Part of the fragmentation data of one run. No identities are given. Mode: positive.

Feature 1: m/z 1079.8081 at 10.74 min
(116.967,4)
(195.035,83)
(1079.810,100)

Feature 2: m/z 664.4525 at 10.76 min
(369.353,100)
(496.269,3)
(552.324,7)
(608.379,9)
(611.386,9)
(629.398,18)
(629.529,5)
(646.573,3)
(646.634,4)
(647.398,9)
(647.559,6)
(664.452,20)

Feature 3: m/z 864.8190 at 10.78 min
(551.499,7)
(563.498,27)
(565.515,85)
(577.515,76)
(579.529,12)
(591.531,100)
(593.547,3)
(605.546,13)

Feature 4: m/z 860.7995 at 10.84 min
(537.518,3)
(561.521,35)
(563.536,64)
(565.554,3)
(575.497,11)
(577.512,2)
(587.534,62)
(589.553,16)
(601.516,9)
(843.778,17)
(860.799,100)

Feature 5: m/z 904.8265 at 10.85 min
(265.252,6)
(577.515,36)
(603.529,84)
(605.544,100)
(607.157,5)
(607.557,17)
(631.561,40)
(887.802,15)
(901.919,6)
(904.824,65)

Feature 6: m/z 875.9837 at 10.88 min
(313.277,3)
(339.287,5)
(369.351,8)
(575.503,48)
(576.503,100)
(577.515,50)
(578.520,77)
(590.536,3)
(590.567,3)
(601.515,37)
(602.520,89)
(602.568,4)
(602.620,6)
(603.523,9)
(604.535,16)
(840.801,3)
(858.756,19)

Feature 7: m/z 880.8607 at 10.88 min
(551.501,13)
(577.517,23)
(578.521,72)
(579.526,90)
(580.536,67)
(581.538,69)
(605.548,20)
(606.552,74)
(607.556,100)

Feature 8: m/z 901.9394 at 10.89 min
(252.266,9)
(577.510,18)
(578.517,13)
(580.529,8)
(600.512,12)
(600.612,13)
(601.509,33)
(602.520,100)
(602.620,98)
(602.646,7)
(603.527,20)
(603.551,10)
(604.529,56)
(627.546,11)
(628.543,13)
(883.761,92)
(884.755,22)
(884.870,28)

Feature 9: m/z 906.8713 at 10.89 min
(577.517,33)
(578.523,8)
(579.523,7)
(603.533,19)
(604.537,63)
(605.542,85)
(606.551,87)
(607.556,100)
(608.568,8)
(609.570,9)
(632.567,8)
(633.577,34)
(889.806,7)

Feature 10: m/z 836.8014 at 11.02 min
(537.520,50)
(551.500,5)
(563.536,100)
(565.549,7)
(577.517,14)
(591.569,5)
(819.775,14)
(836.796,56)

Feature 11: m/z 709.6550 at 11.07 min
(59.063,38)
(195.035,6)
(515.365,2)
(594.525,3)
(649.402,3)
(656.424,3)
(664.461,1)
(664.479,1)
(674.445,4)
(691.671,4)
(692.406,6)
(692.434,1)
(709.649,100)

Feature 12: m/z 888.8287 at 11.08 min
(563.537,2)
(565.557,3)
(575.503,2)
(587.534,5)
(589.550,58)
(591.566,43)
(601.513,10)
(603.532,7)
(615.564,14)
(617.583,7)
(643.602,4)
(871.805,16)
(888.820,100)

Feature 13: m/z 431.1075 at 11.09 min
(116.969,16)
(134.979,3)
(195.036,60)
(237.083,100)
(431.111,9)

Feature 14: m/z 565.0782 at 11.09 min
(195.034,27)
(310.993,6)
(329.004,15)
(353.042,3)
(371.052,100)
(565.070,10)

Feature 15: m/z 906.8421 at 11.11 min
(577.514,16)
(579.528,3)
(605.544,95)
(607.560,62)
(633.577,22)
(906.837,100)

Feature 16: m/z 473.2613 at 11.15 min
(59.062,17)
(116.968,24)
(134.978,10)
(195.036,93)
(237.082,100)
(279.091,21)
(427.882,3)
(473.267,100)

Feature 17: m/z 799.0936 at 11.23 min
(217.017,49)
(393.035,4)
(411.044,100)
(587.065,5)
(605.073,38)
(799.099,20)

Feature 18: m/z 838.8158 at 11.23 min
(537.521,22)
(551.497,11)
(565.550,100)
(579.531,7)
(593.581,4)
(821.785,11)
(838.805,44)

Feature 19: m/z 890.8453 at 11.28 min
(575.497,6)
(589.553,15)
(591.566,96)
(593.583,29)
(603.532,14)
(605.543,3)
(617.583,39)
(619.599,12)
(645.616,9)
(873.818,14)
(890.841,100)

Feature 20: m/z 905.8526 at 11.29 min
(59.063,14)
(577.498,5)
(603.528,38)
(604.532,53)
(605.544,57)
(606.551,100)
(606.601,5)
(607.578,7)
(608.557,6)
(617.578,8)
(618.572,4)
(631.562,3)
(632.560,13)
(634.574,3)
(823.670,4)
(888.798,6)

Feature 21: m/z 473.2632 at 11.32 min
(59.063,26)
(116.969,14)
(134.981,3)
(195.035,82)
(237.083,87)
(279.096,26)
(412.956,3)
(413.106,3)
(456.300,4)
(473.262,100)

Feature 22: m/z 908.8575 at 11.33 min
(523.468,5)
(551.500,9)
(579.529,7)
(607.560,47)
(635.590,27)
(663.623,7)
(908.856,100)

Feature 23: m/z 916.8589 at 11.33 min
(59.065,2)
(369.346,3)
(573.481,1)
(575.497,6)
(577.526,2)
(591.579,2)
(601.506,4)
(603.526,4)
(615.592,1)
(617.580,38)
(619.598,35)
(621.611,3)
(643.599,31)
(645.613,16)
(671.633,4)
(752.599,2)
(899.843,12)
(916.855,100)

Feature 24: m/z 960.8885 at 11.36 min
(575.497,10)
(577.514,7)
(603.529,18)
(605.544,2)
(659.591,6)
(661.607,36)
(663.622,10)
(687.622,16)
(689.636,2)
(943.854,1)
(960.886,100)

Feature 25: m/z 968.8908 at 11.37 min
(369.350,18)
(549.485,3)
(575.497,3)
(599.493,12)
(601.512,5)
(621.620,3)
(645.613,7)
(669.612,58)
(671.562,5)
(671.627,100)
(673.638,20)
(695.616,6)
(697.631,3)
(951.861,51)

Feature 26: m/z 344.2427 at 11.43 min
(152.062,5)
(168.053,3)
(174.994,3)
(215.021,3)
(233.039,10)
(240.160,6)
(251.046,6)
(251.197,5)
(326.231,7)
(327.004,3)
(327.077,100)
(327.204,7)
(344.238,11)

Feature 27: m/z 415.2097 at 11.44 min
(116.964,3)
(119.086,38)
(163.119,2)
(195.035,4)
(217.016,3)
(221.085,3)
(232.988,2)
(234.885,2)
(234.906,2)
(237.096,2)
(288.974,2)
(294.015,2)
(295.191,5)
(315.139,3)
(354.955,5)
(397.425,7)
(398.298,4)
(415.208,100)

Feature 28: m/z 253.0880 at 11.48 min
(59.063,42)
(116.968,65)
(134.979,5)
(195.036,100)
(253.089,12)

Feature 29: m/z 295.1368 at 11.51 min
(116.968,44)
(134.979,5)
(195.036,86)
(237.083,100)
(295.138,3)

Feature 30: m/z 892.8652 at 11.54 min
(549.480,6)
(575.375,4)
(577.512,13)
(591.566,26)
(593.581,69)
(605.548,8)
(619.597,84)
(621.608,16)
(647.624,19)
(827.655,5)
(875.837,22)
(892.853,100)

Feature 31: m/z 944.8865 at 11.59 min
(369.349,4)
(575.500,5)
(601.518,10)
(603.529,4)
(645.612,72)
(647.628,58)
(671.626,34)
(673.638,11)
(927.864,21)
(944.886,100)

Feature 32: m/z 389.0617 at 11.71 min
(116.969,26)
(134.979,3)
(195.036,100)
(371.053,21)
(389.065,7)

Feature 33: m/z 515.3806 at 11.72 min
(59.064,14)
(59.071,5)
(116.965,7)
(195.038,20)
(217.017,5)
(221.001,5)
(237.082,32)
(238.997,14)
(416.222,4)
(437.200,12)
(437.223,6)
(455.004,41)
(455.103,8)
(455.138,6)
(455.223,15)
(498.235,8)
(498.459,12)
(515.382,100)

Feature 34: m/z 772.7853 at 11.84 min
(97.101,5)
(184.072,42)
(195.041,5)
(298.269,8)
(375.395,5)
(453.344,7)
(473.507,6)
(475.493,5)
(475.523,31)
(492.546,7)
(517.488,3)
(713.508,4)
(755.521,8)
(755.587,6)
(755.755,88)
(770.052,4)
(770.091,4)
(772.782,100)

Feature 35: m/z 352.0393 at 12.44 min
(59.063,12)
(146.872,7)
(148.854,8)
(148.892,7)
(195.035,8)
(206.892,18)
(208.870,12)
(232.981,42)
(250.993,12)
(274.939,18)
(293.000,24)
(299.203,9)
(310.976,100)
(311.009,11)
(317.216,10)
(328.989,7)
(335.219,23)
(335.282,19)

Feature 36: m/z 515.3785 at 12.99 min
(59.063,14)
(116.968,3)
(195.035,29)
(217.020,15)
(237.081,29)
(239.000,41)
(239.086,5)
(263.050,3)
(321.193,3)
(321.244,8)
(352.863,5)
(437.216,4)
(455.009,94)
(455.098,4)
(455.217,19)
(457.102,13)
(498.461,5)
(515.382,100)

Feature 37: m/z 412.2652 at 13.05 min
(59.051,4)
(87.046,5)
(117.091,3)
(175.131,3)
(195.035,10)
(196.038,5)
(217.017,96)
(218.021,96)
(232.981,12)
(250.991,5)
(293.003,17)
(310.975,8)
(311.013,4)
(352.015,3)
(352.043,8)
(371.161,6)
(395.261,28)
(412.269,100)

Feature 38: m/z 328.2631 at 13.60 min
(75.027,25)
(116.969,10)
(117.073,8)
(153.066,5)
(190.895,5)
(195.035,19)
(206.897,8)
(208.872,6)
(209.119,4)
(275.204,5)
(286.220,34)
(293.210,16)
(310.977,31)
(311.181,8)
(311.221,13)
(311.258,8)
(311.297,6)
(328.264,100)

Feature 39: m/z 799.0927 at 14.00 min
(217.017,59)
(411.045,100)
(587.062,4)
(605.071,33)
(799.098,17)

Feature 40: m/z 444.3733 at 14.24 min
(59.063,52)
(151.096,2)
(185.117,6)
(195.037,6)
(217.015,6)
(250.176,28)
(315.179,5)
(347.311,4)
(362.194,6)
(384.209,16)
(384.227,3)
(399.244,3)
(409.359,6)
(409.378,3)
(427.317,11)
(427.371,19)
(444.377,100)

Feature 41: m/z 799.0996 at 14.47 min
(217.017,60)
(411.044,100)
(587.055,4)
(605.072,32)
(799.096,16)

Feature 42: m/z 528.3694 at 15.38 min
(59.050,1)
(59.062,2)
(87.044,5)
(117.093,2)
(175.132,3)
(195.035,5)
(311.253,8)
(334.151,4)
(334.207,3)
(511.343,19)
(511.371,2)
(511.470,35)
(528.371,100)

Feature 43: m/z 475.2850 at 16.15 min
(59.062,5)
(195.036,16)
(238.999,4)
(239.090,11)
(259.065,13)
(295.190,11)
(307.114,4)
(332.954,15)
(355.222,4)
(363.174,14)
(390.213,4)
(414.963,39)
(415.016,3)
(415.166,3)
(419.229,3)
(440.324,41)
(458.325,8)
(475.284,100)

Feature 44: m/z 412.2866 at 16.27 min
(59.052,3)
(87.045,5)
(117.091,4)
(195.034,9)
(196.039,4)
(217.017,99)
(218.020,100)
(232.982,16)
(250.992,3)
(293.005,13)
(310.975,11)
(311.012,4)
(352.040,9)
(367.266,3)
(371.157,5)
(395.262,26)

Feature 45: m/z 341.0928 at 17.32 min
(59.063,6)
(152.062,7)
(165.072,6)
(228.086,2)
(229.042,5)
(259.065,72)
(280.932,3)
(280.952,4)
(341.092,100)

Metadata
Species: Homo sapiens
Time: 3 months
Treatment: aromatase inhibitor therapy
Material: serum
Clinical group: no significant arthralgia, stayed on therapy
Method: positive mode
Title: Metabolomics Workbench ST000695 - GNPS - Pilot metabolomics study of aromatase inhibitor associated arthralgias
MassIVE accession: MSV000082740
